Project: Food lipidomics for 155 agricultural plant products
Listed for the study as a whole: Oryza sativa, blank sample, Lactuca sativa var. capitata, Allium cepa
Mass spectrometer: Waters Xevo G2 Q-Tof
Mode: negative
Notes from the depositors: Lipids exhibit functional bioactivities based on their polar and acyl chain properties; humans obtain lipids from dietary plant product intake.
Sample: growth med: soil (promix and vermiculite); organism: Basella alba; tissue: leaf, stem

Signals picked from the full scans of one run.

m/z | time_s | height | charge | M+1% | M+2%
831.512 | 199 | 4.1e2 | - | - | -
650.431 | 199 | 3.3e2 | - | - | -
159.976 | 199 | 2.5e2 | - | - | -
197.807 | 199 | 4.8e2 | - | - | -
101.934 | 199 | 3.2e2 | - | - | -
666.417 | 200 | 6.0e2 | - | - | -
735.474 | 200 | 5.7e2 | - | - | -
144.881 | 200 | 3.3e2 | - | - | -
670.461 | 200 | 2.4e2 | - | - | -
115.921 | 200 | 2.1e2 | - | - | -
299.200 | 201 | 3.1e2 | - | - | -
691.444 | 201 | 2.7e2 | - | - | -
765.470 | 201 | 6.8e2 | - | - | -
759.482 | 201 | 4.6e2 | - | - | -
739.453 | 201 | 4.2e2 | 1 | 70 | -
838.519 | 201 | 3.4e2 | - | - | -
695.460 | 201 | 3.2e2 | - | - | -
928.590 | 201 | 2.9e2 | - | - | -
886.589 | 202 | 3.7e2 | 1 | 39 | -
635.450 | 202 | 5.5e2 | 1 | 33 | -
322.714 | 202 | 4.8e2 | - | - | -
221.843 | 202 | 2.4e2 | - | - | -
700.303 | 202 | 2.1e2 | - | - | -
801.480 | 203 | 7.2e2 | 1 | 39 | -
638.434 | 204 | 5.2e2 | - | - | -
874.566 | 206 | 6.6e2 | - | - | -
790.479 | 206 | 5.8e2 | - | - | -
199.806 | 206 | 5.0e2 | - | - | -
670.448 | 206 | 3.1e2 | - | - | -
1015.544 | 206 | 2.8e2 | - | - | -
958.542 | 206 | 2.1e2 | - | - | -
664.441 | 207 | 5.3e2 | - | - | -
909.567 | 207 | 3.2e2 | - | - | -
649.456 | 207 | 2.4e2 | - | - | -
945.535 | 208 | 6.1e2 | - | - | -
789.475 | 208 | 6.0e2 | - | - | -
805.490 | 208 | 5.2e2 | - | - | -
827.494 | 208 | 5.1e2 | - | - | -
980.577 | 208 | 2.1e2 | - | - | -
671.465 | 208 | 7.3e2 | 1 | 29 | -
